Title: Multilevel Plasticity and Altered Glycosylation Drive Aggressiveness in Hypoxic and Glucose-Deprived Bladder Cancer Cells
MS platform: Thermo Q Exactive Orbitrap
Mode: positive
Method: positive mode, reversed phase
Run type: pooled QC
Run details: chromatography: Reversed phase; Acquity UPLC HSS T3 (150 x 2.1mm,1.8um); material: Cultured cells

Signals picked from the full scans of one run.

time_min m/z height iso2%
0.92 195.1228 1.3e5 -
0.92 130.1591 1.3e5 -
0.92 210.1489 1.0e5 -
0.92 284.8698 1.0e5 -
0.92 139.0196 8.8e4 -
0.92 127.0215 8.0e4 -
0.92 124.0755 7.1e4 -
0.94 218.9748 3.1e5 -
0.94 278.8618 1.9e5 -
0.94 229.9066 1.8e5 -
0.94 291.8973 1.7e5 -
0.94 117.1025 1.5e5 -
0.94 313.8791 1.5e5 -
0.94 141.0368 1.2e5 -
0.94 117.9548 1.2e5 -
0.94 99.0130 1.0e5 -
0.94 83.0610 9.7e4 -
0.94 202.9971 9.3e4 -
0.94 197.1536 7.7e4 -
0.94 193.9208 6.1e4 -
0.96 234.9471 3.7e5 -
0.96 115.9578 3.6e5 -
0.96 177.9482 1.9e5 -
0.96 291.9067 1.7e5 -
0.96 156.9840 1.7e5 -
0.96 195.9588 1.5e5 -
0.96 169.0058 1.3e5 -
0.96 275.9251 1.2e5 -
0.96 294.8352 7.7e4 -
0.96 143.0038 7.6e4 -
0.96 190.9897 7.3e4 -
0.96 209.9649 7.2e4 -
0.98 218.9841 2.6e5 -
0.98 174.0342 2.1e5 -
0.98 211.9406 1.8e5 -
0.98 121.0286 1.4e5 -
0.98 124.0588 1.3e5 -
0.98 125.0391 1.3e5 -
0.98 203.0067 1.1e5 -
0.98 233.9595 1.1e5 -
0.98 170.0964 7.4e4 -
0.98 172.1121 6.1e4 -
0.98 155.9918 5.7e4 -
0.98 213.9831 5.3e4 -
1.00 99.0139 2.3e5 -
1.00 136.9311 2.1e5 -
1.00 192.9332 2.1e5 -
1.00 141.0064 1.6e5 -
1.00 90.0089 1.4e5 -
1.00 86.0263 1.3e5 -
1.00 126.9825 1.1e5 -
1.00 109.0227 8.9e4 -
1.00 215.9024 7.8e4 -
1.00 218.0505 7.5e4 -
1.00 157.0552 6.8e4 -
1.00 77.0211 6.6e4 -
1.00 114.0403 5.9e4 -
1.00 111.0395 5.5e4 -
1.02 199.9900 3.5e5 -
1.02 195.9683 2.8e5 -
1.02 145.9899 2.3e5 -
1.02 171.9594 2.2e5 -
1.02 116.0290 1.4e5 -
1.02 110.5222 1.2e5 -
1.02 104.9638 1.2e5 -
1.02 170.9610 1.1e5 -
1.02 136.0347 1.1e5 -
1.02 191.9347 6.8e4 -
1.05 97.5149 3.4e5 -
1.05 130.9331 3.2e5 -
1.05 94.0457 2.6e5 -
1.05 151.9374 2.4e5 -
1.05 93.0133 2.1e5 -
1.05 153.9933 2.0e5 -
1.05 109.5220 1.8e5 -
1.05 152.9949 1.3e5 -
1.05 88.5097 1.2e5 -
1.05 173.9566 1.2e5 -
1.05 148.9435 8.9e4 -
1.05 171.0994 8.2e4 -
1.05 112.9787 8.0e4 -
1.05 191.1039 7.5e4 -
1.07 99.0143 3.0e5 -
1.07 132.9301 1.4e5 -
1.07 129.9347 1.3e5 -
1.07 82.0230 1.1e5 -
1.07 299.9143 1.0e5 -
1.07 119.9884 7.5e4 -
1.07 299.9050 7.4e4 -
1.07 147.0345 5.6e4 -
1.09 224.9391 1.2e5 -
1.09 77.9994 1.1e5 -
1.09 115.9624 1.0e5 -
1.09 158.9978 9.4e4 -
1.09 117.9907 8.9e4 -
1.09 199.9755 8.1e4 -
1.09 215.1252 7.3e4 -
1.09 203.9754 7.2e4 -
1.09 167.9820 7.0e4 -
1.09 92.5229 6.6e4 -
1.09 109.0110 6.3e4 -
1.11 186.0086 2.2e5 -
1.11 173.9849 1.3e5 -
1.11 199.1302 1.0e5 -
1.11 98.9759 9.7e4 -
1.11 113.9595 9.7e4 -
1.11 222.9596 8.1e4 -
1.11 142.0348 7.0e4 -
1.11 108.0448 6.7e4 -
1.13 224.9484 3.6e5 -
1.13 162.9926 2.2e5 -
1.13 157.0835 2.0e5 -
1.13 175.9419 1.2e5 -
1.13 141.9641 9.4e4 -
1.13 214.0035 8.3e4 -
1.13 93.0705 8.2e4 -
1.13 237.1459 6.9e4 -
1.13 223.9885 5.1e4 -
1.15 317.1148 3.2e5 -
1.15 136.0732 1.6e5 -
1.15 239.1615 1.2e5 -
1.15 275.0085 1.1e5 -
1.15 101.0037 1.1e5 -
1.15 188.1757 1.0e5 -
1.15 148.9326 9.5e4 -
1.15 173.9805 8.1e4 -
1.15 257.0419 7.9e4 -
1.15 293.8552 7.8e4 -
1.15 138.0281 7.5e4 -
1.18 210.9328 3.8e5 -
1.18 170.9815 1.4e5 -
1.18 146.1652 1.3e5 -
1.20 154.9417 2.4e5 -
1.20 136.0162 2.2e5 -
1.20 294.8627 1.6e5 -
1.20 83.0498 1.2e5 -
1.20 115.1121 1.0e5 -
1.20 166.9431 7.9e4 -
1.20 252.9797 7.3e4 -
1.20 512.4756 7.2e4 -
1.20 164.0788 5.6e4 -
1.20 143.0698 5.6e4 -
1.20 130.9265 5.5e4 -
1.22 111.1172 2.3e5 -
1.22 85.0654 2.2e5 -
1.22 129.9543 1.8e5 -
1.22 275.8888 1.5e5 -
1.22 99.0446 1.5e5 -
1.22 174.9851 1.1e5 -
1.22 190.9872 7.7e4 -
1.22 97.1017 7.6e4 -
1.22 162.0550 6.9e4 -
1.22 238.9275 6.9e4 -
1.22 108.9143 6.7e4 -
1.22 187.9167 6.5e4 -
1.22 196.0449 5.7e4 -
1.22 178.9459 5.5e4 -
1.24 158.9722 3.9e5 -
1.24 157.1223 2.7e5 -
1.24 89.9405 2.7e5 -
1.24 233.0107 2.6e5 -
1.24 186.9926 2.4e5 -
1.24 111.0444 2.4e5 -
1.24 129.0911 2.3e5 -
1.24 199.1693 2.3e5 -
1.24 135.9454 2.3e5 -
1.24 127.0755 2.3e5 -
1.24 149.9611 2.2e5 -
1.24 118.9429 2.1e5 -
1.24 145.1223 2.0e5 -
1.24 97.0082 1.8e5 -
1.24 105.9352 1.7e5 -
1.24 145.9662 1.6e5 -
1.24 146.9818 1.4e5 -
1.24 157.9739 1.4e5 -
1.24 223.0636 1.3e5 -
1.24 222.0185 1.3e5 -
1.24 116.9863 1.3e5 -
1.24 445.1198 1.3e5 -
1.24 117.9461 1.3e5 -
1.24 78.9977 1.1e5 -
1.24 219.0313 9.9e4 -
1.24 186.9563 9.3e4 -
1.24 88.0238 8.4e4 -
1.24 121.0078 8.3e4 -
1.24 181.0288 8.2e4 -
1.24 250.0134 7.9e4 -
1.24 117.9352 7.8e4 -
1.24 163.9766 7.5e4 -
1.24 136.0837 7.2e4 -
1.24 200.9724 6.8e4 -
1.24 264.0290 6.7e4 -
1.26 81.0706 3.1e5 -
1.26 75.0812 2.8e5 -
1.26 90.9483 2.7e5 -
1.26 179.1068 2.6e5 -
1.26 297.0823 2.2e5 -
1.26 221.1535 2.0e5 -
1.26 371.1012 2.0e5 -
1.26 129.1275 1.5e5 -
